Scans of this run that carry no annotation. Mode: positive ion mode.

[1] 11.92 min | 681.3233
<msms>
<ion mz="390.2435" intensity="0.11"/>
<ion mz="465.2253" intensity="0.07"/>
<ion mz="480.2547" intensity="0.07"/>
<ion mz="481.2451" intensity="0.06"/>
<ion mz="503.2450" intensity="0.21"/>
<ion mz="504.2474" intensity="0.08"/>
<ion mz="549.2836" intensity="0.17"/>
<ion mz="593.2759" intensity="0.57"/>
<ion mz="594.2778" intensity="0.29"/>
<ion mz="595.2928" intensity="0.09"/>
<ion mz="677.5007" intensity="0.22"/>
<ion mz="678.5001" intensity="0.19"/>
<ion mz="679.4911" intensity="0.13"/>
<ion mz="681.3262" intensity="1.00"/>
</msms>

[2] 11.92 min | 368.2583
<msms>
<ion mz="152.0190" intensity="0.06"/>
<ion mz="168.0471" intensity="0.11"/>
<ion mz="180.0441" intensity="0.07"/>
<ion mz="182.0620" intensity="0.11"/>
<ion mz="238.1299" intensity="0.09"/>
<ion mz="239.1346" intensity="0.09"/>
<ion mz="280.1607" intensity="0.09"/>
<ion mz="304.2084" intensity="0.14"/>
<ion mz="305.2062" intensity="0.12"/>
<ion mz="322.2202" intensity="0.24"/>
<ion mz="323.2179" intensity="0.12"/>
<ion mz="334.2129" intensity="0.07"/>
<ion mz="366.2445" intensity="0.26"/>
<ion mz="368.2613" intensity="1.00"/>
</msms>

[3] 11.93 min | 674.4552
<msms>
<ion mz="134.0977" intensity="0.17"/>
<ion mz="138.0666" intensity="0.14"/>
<ion mz="181.0799" intensity="0.11"/>
<ion mz="208.1366" intensity="0.15"/>
<ion mz="219.0986" intensity="0.14"/>
<ion mz="293.1700" intensity="0.24"/>
<ion mz="294.1316" intensity="0.13"/>
<ion mz="295.1313" intensity="0.15"/>
<ion mz="335.2184" intensity="0.17"/>
<ion mz="421.2541" intensity="0.24"/>
<ion mz="477.3150" intensity="0.12"/>
<ion mz="655.5307" intensity="0.17"/>
<ion mz="672.6423" intensity="0.18"/>
<ion mz="674.4562" intensity="1.00"/>
</msms>

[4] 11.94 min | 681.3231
<msms>
<ion mz="134.0951" intensity="0.10"/>
<ion mz="251.0901" intensity="0.09"/>
<ion mz="390.2501" intensity="0.21"/>
<ion mz="465.2290" intensity="0.17"/>
<ion mz="503.2430" intensity="0.31"/>
<ion mz="549.2839" intensity="0.37"/>
<ion mz="550.2880" intensity="0.16"/>
<ion mz="575.2662" intensity="0.16"/>
<ion mz="593.2739" intensity="0.93"/>
<ion mz="594.2781" intensity="0.41"/>
<ion mz="677.4918" intensity="0.23"/>
<ion mz="678.4893" intensity="0.29"/>
<ion mz="679.4545" intensity="0.11"/>
<ion mz="681.3275" intensity="1.00"/>
</msms>

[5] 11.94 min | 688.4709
<msms>
<ion mz="205.0844" intensity="0.47"/>
<ion mz="223.0954" intensity="0.16"/>
<ion mz="233.0804" intensity="0.38"/>
<ion mz="251.0915" intensity="1.00"/>
<ion mz="252.0937" intensity="0.20"/>
<ion mz="269.1005" intensity="0.45"/>
<ion mz="325.1615" intensity="0.22"/>
<ion mz="390.2457" intensity="0.44"/>
<ion mz="519.2894" intensity="0.21"/>
<ion mz="631.4131" intensity="0.39"/>
<ion mz="632.4253" intensity="0.15"/>
<ion mz="686.4551" intensity="0.44"/>
<ion mz="686.5522" intensity="0.24"/>
<ion mz="688.4743" intensity="0.83"/>
</msms>

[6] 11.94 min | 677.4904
<msms>
<ion mz="250.1490" intensity="0.12"/>
<ion mz="293.1738" intensity="0.14"/>
<ion mz="294.1363" intensity="0.13"/>
<ion mz="465.2188" intensity="0.27"/>
<ion mz="466.2329" intensity="0.13"/>
<ion mz="477.3238" intensity="0.12"/>
<ion mz="479.2507" intensity="0.13"/>
<ion mz="503.2438" intensity="0.20"/>
<ion mz="549.2837" intensity="0.39"/>
<ion mz="593.2758" intensity="0.58"/>
<ion mz="594.2762" intensity="0.13"/>
<ion mz="674.4558" intensity="0.53"/>
<ion mz="675.4590" intensity="0.30"/>
<ion mz="677.4948" intensity="1.00"/>
</msms>

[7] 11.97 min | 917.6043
<msms>
<ion mz="259.1639" intensity="0.37"/>
<ion mz="415.1733" intensity="1.00"/>
<ion mz="416.1697" intensity="0.41"/>
<ion mz="471.2378" intensity="0.77"/>
<ion mz="472.2466" intensity="0.33"/>
<ion mz="527.3017" intensity="0.78"/>
<ion mz="528.3043" intensity="0.31"/>
<ion mz="563.2350" intensity="0.23"/>
<ion mz="693.3646" intensity="0.31"/>
<ion mz="731.4245" intensity="0.24"/>
<ion mz="749.4263" intensity="0.69"/>
<ion mz="750.4323" intensity="0.31"/>
<ion mz="915.5956" intensity="0.51"/>
<ion mz="917.6017" intensity="0.32"/>
</msms>

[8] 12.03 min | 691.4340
<msms>
<ion mz="205.0833" intensity="0.10"/>
<ion mz="233.0815" intensity="0.16"/>
<ion mz="251.0924" intensity="0.59"/>
<ion mz="252.0938" intensity="0.14"/>
<ion mz="269.0993" intensity="0.23"/>
<ion mz="305.1685" intensity="0.09"/>
<ion mz="516.3271" intensity="0.14"/>
<ion mz="519.2909" intensity="0.09"/>
<ion mz="576.3496" intensity="0.09"/>
<ion mz="628.4514" intensity="0.13"/>
<ion mz="631.4184" intensity="0.13"/>
<ion mz="688.4749" intensity="0.82"/>
<ion mz="689.4807" intensity="0.46"/>
<ion mz="691.4396" intensity="1.00"/>
</msms>

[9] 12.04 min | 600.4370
<msms>
<ion mz="151.0750" intensity="0.27"/>
<ion mz="161.0602" intensity="0.46"/>
<ion mz="179.0695" intensity="0.45"/>
<ion mz="189.0570" intensity="0.21"/>
<ion mz="197.0803" intensity="0.32"/>
<ion mz="207.0661" intensity="0.67"/>
<ion mz="225.0753" intensity="1.00"/>
<ion mz="281.1409" intensity="0.39"/>
<ion mz="299.1477" intensity="0.22"/>
<ion mz="411.2737" intensity="0.40"/>
<ion mz="433.2555" intensity="0.31"/>
<ion mz="490.3155" intensity="0.22"/>
<ion mz="493.2738" intensity="0.21"/>
<ion mz="545.3749" intensity="0.38"/>
</msms>

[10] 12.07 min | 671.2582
<msms>
<ion mz="128.0573" intensity="0.14"/>
<ion mz="134.0962" intensity="0.19"/>
<ion mz="188.0524" intensity="0.12"/>
<ion mz="200.0910" intensity="0.12"/>
<ion mz="251.0885" intensity="0.19"/>
<ion mz="534.1747" intensity="0.17"/>
<ion mz="537.2010" intensity="0.13"/>
<ion mz="575.2661" intensity="0.10"/>
<ion mz="593.2341" intensity="0.22"/>
<ion mz="608.3002" intensity="0.12"/>
<ion mz="610.4727" intensity="0.17"/>
<ion mz="621.2254" intensity="0.13"/>
<ion mz="653.2473" intensity="0.14"/>
<ion mz="671.2645" intensity="1.00"/>
</msms>

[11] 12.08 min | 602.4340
<msms>
<ion mz="133.0663" intensity="0.16"/>
<ion mz="161.0600" intensity="0.28"/>
<ion mz="179.0709" intensity="0.30"/>
<ion mz="189.0543" intensity="0.16"/>
<ion mz="207.0651" intensity="0.39"/>
<ion mz="225.0759" intensity="1.00"/>
<ion mz="299.1474" intensity="0.13"/>
<ion mz="321.1309" intensity="0.14"/>
<ion mz="433.2558" intensity="0.40"/>
<ion mz="490.3137" intensity="0.11"/>
<ion mz="493.2755" intensity="0.20"/>
<ion mz="545.3810" intensity="0.29"/>
<ion mz="600.4239" intensity="0.15"/>
<ion mz="602.4386" intensity="0.52"/>
</msms>

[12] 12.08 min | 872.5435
<msms>
<ion mz="326.1750" intensity="0.12"/>
<ion mz="344.1888" intensity="0.22"/>
<ion mz="345.1859" intensity="0.11"/>
<ion mz="354.1733" intensity="0.18"/>
<ion mz="372.1830" intensity="0.21"/>
<ion mz="390.1886" intensity="0.32"/>
<ion mz="605.3980" intensity="0.22"/>
<ion mz="752.5004" intensity="0.12"/>
<ion mz="812.5226" intensity="0.24"/>
<ion mz="813.5264" intensity="0.26"/>
<ion mz="814.5510" intensity="0.12"/>
<ion mz="869.5822" intensity="0.15"/>
<ion mz="870.5927" intensity="0.12"/>
<ion mz="872.5499" intensity="1.00"/>
</msms>

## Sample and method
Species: Cyanobacteria
MS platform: maXis
Study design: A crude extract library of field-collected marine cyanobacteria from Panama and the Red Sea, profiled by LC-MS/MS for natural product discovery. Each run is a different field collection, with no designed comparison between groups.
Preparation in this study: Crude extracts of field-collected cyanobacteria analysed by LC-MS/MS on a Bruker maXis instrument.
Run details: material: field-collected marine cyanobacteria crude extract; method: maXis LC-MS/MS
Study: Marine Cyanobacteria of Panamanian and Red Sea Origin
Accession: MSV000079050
